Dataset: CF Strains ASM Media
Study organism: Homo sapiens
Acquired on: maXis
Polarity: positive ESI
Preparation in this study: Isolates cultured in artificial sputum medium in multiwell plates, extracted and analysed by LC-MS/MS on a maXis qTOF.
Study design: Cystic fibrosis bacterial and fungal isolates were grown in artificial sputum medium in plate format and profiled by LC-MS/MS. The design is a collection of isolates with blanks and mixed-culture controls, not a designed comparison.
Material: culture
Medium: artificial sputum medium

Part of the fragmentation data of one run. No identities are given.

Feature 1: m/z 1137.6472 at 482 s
* 858.3972/7
* 789.4067/7
* 783.5811/7
* 726.5548/9
* 595.3328/7
* 593.2958/13
* 592.4069/9
* 592.3096/25
* 591.3913/14
* 591.3079/100
* 587.3039/7
* 576.5006/8
* 575.5131/7
* 570.3295/11
* 563.5105/6
* 546.1222/8
* 541.1768/7
* 519.6971/8
* 511.2485/7
* 509.4612/7
* 479.0557/9
* 421.1872/7
* 402.2697/7
* 346.7514/8
* 341.1809/7
* 312.2568/10
* 311.2622/10
* 293.1715/7

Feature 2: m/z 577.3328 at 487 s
* 575.4081/8
* 575.3361/8
* 413.2999/11
* 413.2151/9
* 409.2606/10
* 409.1962/19
* 408.2066/19
* 407.2010/55
* 381.1698/9
* 380.2603/8
* 380.1762/26
* 379.2334/13
* 379.1694/100
* 285.1636/10
* 283.2501/10
* 242.2783/10
* 240.0156/8
* 233.1141/9
* 214.9868/10
* 189.0795/13
* 184.0781/9
* 181.1609/9
* 159.0450/10
* 149.0246/9
* 135.0055/12
* 104.9923/13
* 86.0932/8
* 83.0532/12

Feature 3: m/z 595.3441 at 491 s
* 595.3454/100
* 559.3708/6
* 514.5660/5
* 459.2933/5
* 447.5223/6
* 425.4059/5
* 409.2888/9
* 407.2762/32
* 400.1996/16
* 399.1997/41
* 368.1519/5
* 339.1761/7
* 305.2500/6
* 278.9111/7
* 273.0824/5
* 259.2456/5
* 237.1435/6
* 211.1281/24
* 211.0553/9
* 188.8937/5
* 181.1612/6
* 161.1351/6
* 153.8833/5
* 153.1272/10
* 151.0372/7
* 129.0526/5
* 101.0587/7
* 99.0663/6

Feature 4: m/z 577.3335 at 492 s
* 577.3297/26
* 575.4202/13
* 575.3760/7
* 574.8547/9
* 476.3226/7
* 409.1963/6
* 408.2599/9
* 408.2071/13
* 407.1995/29
* 402.9794/6
* 383.2665/6
* 381.1680/11
* 380.1733/25
* 379.1708/100
* 377.1811/7
* 350.2728/9
* 275.1219/6
* 261.1439/9
* 244.1414/8
* 242.2907/6
* 233.1122/18
* 215.1034/6
* 186.1715/8
* 149.0192/14
* 129.0511/7
* 124.1201/8
* 104.9931/9
* 97.0644/6

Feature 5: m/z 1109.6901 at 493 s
* 783.5867/5
* 703.5546/5
* 685.4296/5
* 633.3341/5
* 581.4122/6
* 579.3378/21
* 579.1616/6
* 578.3329/29
* 578.0943/6
* 577.3315/100
* 574.5544/5
* 574.3928/6
* 556.3501/8
* 555.3628/7
* 549.5040/7
* 515.3148/5
* 489.3473/5
* 407.2171/5
* 403.2946/6
* 379.1627/5
* 338.0997/6
* 312.2811/7
* 308.1742/5
* 246.9604/5
* 200.1738/5
* 196.8717/5
* 171.1418/6
* 140.0687/6

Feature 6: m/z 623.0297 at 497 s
* 623.0359/100
* 578.3633/37
* 558.0113/91
* 540.9845/40
* 540.0034/64
* 477.9903/62
* 456.9874/34
* 455.9894/55
* 433.9808/38
* 370.4173/45
* 326.9467/40
* 297.0541/58
* 295.1523/36
* 293.1408/36
* 290.9260/36
* 281.2932/34
* 268.9886/40
* 268.1840/45
* 264.2660/55
* 260.2966/37
* 250.9154/64
* 248.9795/35
* 247.9330/50
* 204.9807/37
* 168.0072/45
* 157.0710/37
* 99.9944/48
* 88.0650/38

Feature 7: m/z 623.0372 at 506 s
* 620.4589/29
* 619.5085/25
* 586.8557/29
* 540.7557/26
* 540.0034/100
* 525.2765/35
* 508.4071/28
* 478.9901/35
* 476.0121/27
* 455.9837/58
* 354.2836/32
* 353.2567/32
* 351.9562/39
* 334.0003/37
* 291.2291/40
* 287.9330/28
* 264.2666/26
* 242.2845/44
* 192.0293/28
* 184.0718/63
* 161.1225/31
* 159.0952/29
* 154.1226/32
* 147.0298/28
* 125.9874/32
* 117.0416/32
* 113.1439/36
* 101.9961/33

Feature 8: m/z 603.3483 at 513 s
* 603.3427/16
* 600.3953/9
* 493.5608/12
* 412.9651/12
* 409.1967/11
* 408.2018/24
* 407.2029/100
* 379.1770/9
* 326.2170/10
* 325.2099/46
* 321.1358/11
* 319.1902/10
* 315.2074/10
* 311.2917/14
* 261.1389/12
* 249.1522/11
* 248.1491/10
* 247.0500/18
* 225.0974/13
* 218.1404/12
* 215.1298/9
* 211.1367/10
* 193.0804/10
* 191.2205/15
* 177.0536/11
* 117.0916/13
* 107.0870/9
* 104.9959/14

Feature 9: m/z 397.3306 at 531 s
* 380.2876/97
* 379.3115/72
* 377.2469/68
* 359.2096/69
* 352.3632/76
* 322.0375/97
* 311.2809/64
* 270.1775/68
* 225.9181/75
* 225.0287/89
* 214.1262/82
* 210.7584/100
* 188.1432/81
* 186.0930/89
* 182.1603/100
* 173.0795/71
* 172.0800/94
* 163.1480/81
* 162.0574/92
* 150.1337/90
* 139.0731/68
* 134.0649/75
* 130.0628/94
* 124.9987/92
* 118.0680/62
* 97.0683/74
* 96.0896/64
* 93.0854/74

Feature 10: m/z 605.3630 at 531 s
* 605.3553/17
* 486.1867/7
* 435.2374/28
* 409.2090/9
* 408.2045/34
* 407.2567/7
* 407.1999/100
* 405.2413/8
* 392.3287/8
* 384.9419/7
* 379.1645/12
* 346.3184/7
* 324.1957/10
* 303.1699/7
* 262.1508/7
* 261.1489/7
* 250.2483/9
* 213.1082/9
* 211.0846/7
* 205.1088/7
* 184.0738/14
* 173.0167/7
* 149.0202/7
* 111.0478/8
* 105.9995/8
* 104.9950/8
* 85.1020/8
* 80.0573/8

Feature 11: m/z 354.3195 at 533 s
* 352.2921/29
* 348.7116/38
* 310.1280/38
* 308.2894/21
* 275.7629/35
* 269.2233/44
* 265.2782/25
* 264.2658/56
* 254.2482/36
* 250.0784/31
* 235.1989/41
* 214.1162/33
* 200.1204/60
* 185.0693/29
* 184.0715/55
* 173.0830/31
* 172.0769/25
* 163.9837/49
* 163.1092/38
* 162.0548/26
* 159.0674/100
* 153.1272/45
* 147.0659/55
* 146.0600/35
* 124.9995/82
* 98.9872/48
* 85.0487/43
* 69.0195/46

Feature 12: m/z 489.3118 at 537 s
* 489.3119/100
* 487.2387/12
* 486.3090/9
* 473.3595/10
* 451.2007/9
* 445.3297/10
* 434.1667/9
* 431.2763/13
* 390.2967/9
* 352.0383/8
* 350.7974/11
* 346.3328/7
* 322.2691/11
* 320.3094/11
* 320.2276/8
* 307.1003/9
* 295.0563/9
* 276.1689/10
* 253.9882/8
* 246.1955/10
* 235.1378/8
* 231.1043/12
* 231.0076/13
* 207.1835/9
* 205.8894/12
* 177.0587/8
* 129.0897/11
* 119.0852/10
